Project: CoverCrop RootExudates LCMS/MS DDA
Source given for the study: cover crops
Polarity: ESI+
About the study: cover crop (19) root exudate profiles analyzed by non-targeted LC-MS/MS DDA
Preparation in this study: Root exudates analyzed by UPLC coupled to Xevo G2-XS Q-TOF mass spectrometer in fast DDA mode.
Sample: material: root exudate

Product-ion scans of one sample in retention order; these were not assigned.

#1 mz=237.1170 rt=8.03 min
93.071(233); 105.070(425); 107.086(479); 109.107(220); 119.083(127); 119.088(154); 121.067(144); 121.097(179); 121.104(240); 131.091(318); 133.107(142); 135.083(321); 144.096(153); 149.098(313); 149.135(179); 159.116(395); 163.110(125); 177.128(1000)

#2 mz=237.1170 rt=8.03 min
91.051(165); 93.070(279); 105.068(236); 107.085(345); 117.076(180); 119.083(195); 121.102(1000); 129.074(103); 131.083(121); 131.089(235); 133.100(106); 135.079(235); 144.098(181); 149.133(116); 150.140(116); 159.115(412); 177.127(276); 177.138(120)

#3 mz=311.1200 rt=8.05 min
95.093(94); 107.085(328); 119.088(166); 121.063(85); 121.100(219); 122.075(99); 134.107(117); 135.079(492); 135.089(166); 149.130(146); 159.116(185); 177.126(1000); 177.135(397); 182.934(87); 187.109(262); 187.118(208); 205.122(619); 271.056(90)

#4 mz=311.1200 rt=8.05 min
105.075(142); 107.089(81); 119.095(89); 121.099(205); 135.078(166); 135.088(207); 135.117(88); 142.157(95); 147.117(91); 149.091(89); 149.100(208); 149.133(192); 159.118(251); 177.129(1000); 187.115(171); 205.125(587); 270.181(107); 284.076(86)

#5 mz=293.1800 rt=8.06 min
79.054(977); 91.057(619); 105.073(273); 107.088(614); 109.099(284); 110.065(1000); 121.017(398); 121.064(273); 149.130(307); 151.109(716); 159.118(636); 177.123(273); 178.145(273); 204.966(341); 211.067(284); 249.168(523); 260.123(284); 289.067(398)

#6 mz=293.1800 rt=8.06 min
92.058(577); 93.070(1000); 105.069(607); 107.093(400); 115.058(903); 131.094(844); 133.070(577); 133.102(430); 147.081(903); 151.033(459); 161.134(651); 174.136(430); 177.128(548); 193.026(415); 200.113(548); 212.145(385); 230.194(385); 251.111(489)

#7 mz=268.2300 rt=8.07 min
79.055(553); 83.091(434); 92.062(448); 95.083(474); 99.049(434); 103.058(421); 105.064(439); 105.070(548); 109.103(974); 119.092(401); 121.098(434); 121.105(539); 158.161(395); 177.129(895); 177.143(750); 237.072(895); 238.095(408); 252.099(1000)

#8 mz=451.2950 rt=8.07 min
268.263(1000); 269.268(159); 411.200(526); 412.199(26); 451.290(13)

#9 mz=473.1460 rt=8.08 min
123.082(90); 155.007(75); 164.050(82); 199.057(75); 206.048(598); 212.956(77); 253.025(95); 268.257(256); 268.267(1000); 269.268(178); 271.087(119); 282.101(77); 329.250(137); 335.307(264); 373.179(95); 392.274(82); 413.157(141); 413.305(93)

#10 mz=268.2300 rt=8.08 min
69.067(418); 81.068(406); 81.072(439); 91.051(447); 95.084(848); 95.091(415); 96.091(466); 97.047(544); 97.069(476); 106.080(631); 109.108(660); 121.102(1000); 132.046(398); 149.095(632); 149.131(641); 183.072(505); 217.197(456); 237.067(447)

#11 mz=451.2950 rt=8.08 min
211.220(10); 268.265(1000); 269.261(47); 269.273(106); 295.280(32); 296.290(11); 358.192(12); 411.200(612); 412.191(10)

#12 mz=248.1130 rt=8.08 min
84.968(423); 91.054(376); 105.067(432); 107.087(338); 110.107(291); 118.082(413); 120.090(319); 171.120(310); 203.185(301); 205.123(535); 206.097(442); 208.112(460); 219.113(319); 220.060(338); 220.107(315); 220.123(1000); 220.174(282); 221.115(780)

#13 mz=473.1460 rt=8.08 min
172.009(132); 206.039(533); 206.051(251); 206.059(81); 268.266(1000); 272.063(155); 295.076(78); 305.125(143); 313.102(95); 335.297(203); 335.308(512); 355.268(109); 373.178(80); 373.192(117); 381.129(109); 391.186(161); 413.151(299); 415.213(99)

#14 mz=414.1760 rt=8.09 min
69.049(379); 70.065(394); 96.996(364); 117.067(606); 119.087(1000); 149.024(394); 179.023(364); 187.011(621); 205.129(833); 211.089(364); 231.828(424); 248.131(440); 272.134(409); 285.112(591); 288.205(470); 315.148(546); 325.074(394); 332.096(379)

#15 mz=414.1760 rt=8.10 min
69.070(575); 78.987(326); 78.991(319); 125.104(1000); 136.063(338); 137.101(310); 155.086(587); 174.994(438); 181.097(387); 193.092(350); 279.125(338); 286.041(375); 296.198(313); 332.850(300); 357.092(313); 373.127(584); 373.199(412); 397.157(313)

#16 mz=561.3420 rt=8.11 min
144.069(83); 207.064(77); 246.124(109); 277.190(83); 333.144(109); 343.163(115); 372.209(77); 394.088(127); 407.242(118); 411.196(80); 423.663(98); 464.732(148); 480.179(92); 489.271(83); 498.831(148); 531.093(124); 544.277(86); 561.337(1000)

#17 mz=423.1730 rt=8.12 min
97.046(456); 126.128(246); 161.140(1000); 191.182(237); 203.178(325); 212.161(298); 219.069(290); 227.051(632); 231.141(456); 253.152(360); 279.087(360); 280.240(272); 342.055(228); 349.209(228); 353.193(263); 377.200(342); 407.300(342); 408.172(228)

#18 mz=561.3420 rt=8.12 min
89.068(296); 95.057(398); 212.987(432); 227.088(318); 284.144(387); 312.128(330); 313.125(273); 320.133(557); 337.218(296); 342.678(432); 400.004(330); 430.282(898); 435.234(273); 439.828(1000); 441.359(352); 480.219(432); 534.320(341); 553.280(341)

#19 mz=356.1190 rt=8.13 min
77.044(25); 91.052(25); 105.034(688); 106.038(42); 107.083(28); 119.089(34); 149.104(25); 163.076(1000); 163.110(32); 163.118(48); 164.080(126); 177.125(110); 191.104(48); 191.112(31); 205.119(112); 205.129(119); 237.145(22); 247.132(23)

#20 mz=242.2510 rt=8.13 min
91.020(59); 95.089(182); 105.036(86); 105.070(55); 159.155(56); 186.087(75); 198.087(85); 200.111(741); 201.073(82); 209.120(135); 212.105(111); 212.120(76); 214.123(1000); 215.126(55); 215.151(79); 226.126(96); 227.124(63); 227.134(102)

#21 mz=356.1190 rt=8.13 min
105.035(992); 106.036(45); 121.097(32); 121.106(51); 131.090(31); 149.108(31); 149.130(59); 163.076(1000); 163.120(109); 164.077(49); 177.095(31); 177.128(498); 187.123(53); 191.107(214); 205.124(600); 219.142(47); 233.118(43); 237.154(50)

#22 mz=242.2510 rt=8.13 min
83.085(67); 93.074(79); 95.083(70); 105.034(127); 145.070(75); 186.096(365); 199.091(62); 200.105(235); 200.114(154); 201.116(240); 212.108(102); 213.117(91); 214.125(1000); 215.127(84); 226.116(168); 226.125(119); 227.087(69); 227.128(178)

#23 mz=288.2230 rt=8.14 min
70.065(129); 88.077(709); 95.087(78); 106.086(1000); 109.107(44); 123.086(51); 145.096(42); 164.023(68); 216.090(38); 225.064(61); 227.199(222); 227.207(447); 228.207(132); 243.175(34); 246.184(43); 259.145(50); 270.149(31); 270.241(86)

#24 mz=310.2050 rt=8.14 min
80.059(1000); 105.074(769); 131.082(659); 133.106(585); 138.949(462); 145.100(400); 161.129(431); 167.101(416); 191.105(585); 230.189(431); 253.170(492); 262.118(462); 265.159(477); 274.156(431); 277.208(416); 292.207(631); 292.232(646); 294.053(431)

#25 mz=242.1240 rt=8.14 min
109.103(71); 110.987(76); 123.118(118); 143.090(108); 169.097(90); 185.012(75); 186.091(199); 186.109(105); 199.138(80); 200.109(529); 212.113(121); 214.125(1000); 215.119(71); 215.129(131); 215.138(87); 226.120(91); 227.124(147); 227.131(84)

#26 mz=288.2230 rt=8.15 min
70.066(217); 81.075(49); 88.077(856); 89.080(53); 95.087(218); 106.086(1000); 106.095(226); 107.087(45); 107.094(76); 135.122(99); 173.139(60); 201.157(182); 226.217(58); 227.205(933); 228.198(60); 243.139(64); 270.239(133); 272.083(75)

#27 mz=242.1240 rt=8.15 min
69.068(168); 105.038(470); 123.113(198); 128.063(203); 143.098(168); 167.077(218); 171.074(183); 172.114(198); 184.116(188); 185.121(345); 186.092(342); 199.101(188); 200.105(989); 212.109(1000); 214.111(198); 214.127(973); 226.128(218); 227.132(848)

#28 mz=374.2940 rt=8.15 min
91.054(73); 148.117(73); 162.998(115); 163.115(108); 173.000(77); 173.105(96); 189.014(73); 191.112(90); 205.120(117); 231.141(69); 237.183(67); 255.226(417); 255.236(1000); 256.231(85); 265.146(63); 282.267(69); 333.210(81); 335.161(73)

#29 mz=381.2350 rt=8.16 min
123.081(409); 133.105(423); 135.087(550); 152.055(708); 159.120(575); 163.117(525); 177.172(350); 181.127(734); 197.114(475); 208.105(531); 220.113(534); 233.190(525); 261.184(809); 265.183(934); 300.210(1000); 339.209(426); 363.252(902); 363.265(690)

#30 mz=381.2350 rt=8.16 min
67.066(626); 71.074(522); 85.067(848); 123.078(717); 177.139(705); 182.129(639); 261.124(600); 261.180(509); 262.064(469); 277.176(574); 300.203(522); 336.036(535); 340.188(613); 345.251(809); 363.251(1000); 363.264(917); 364.249(522); 381.235(628)
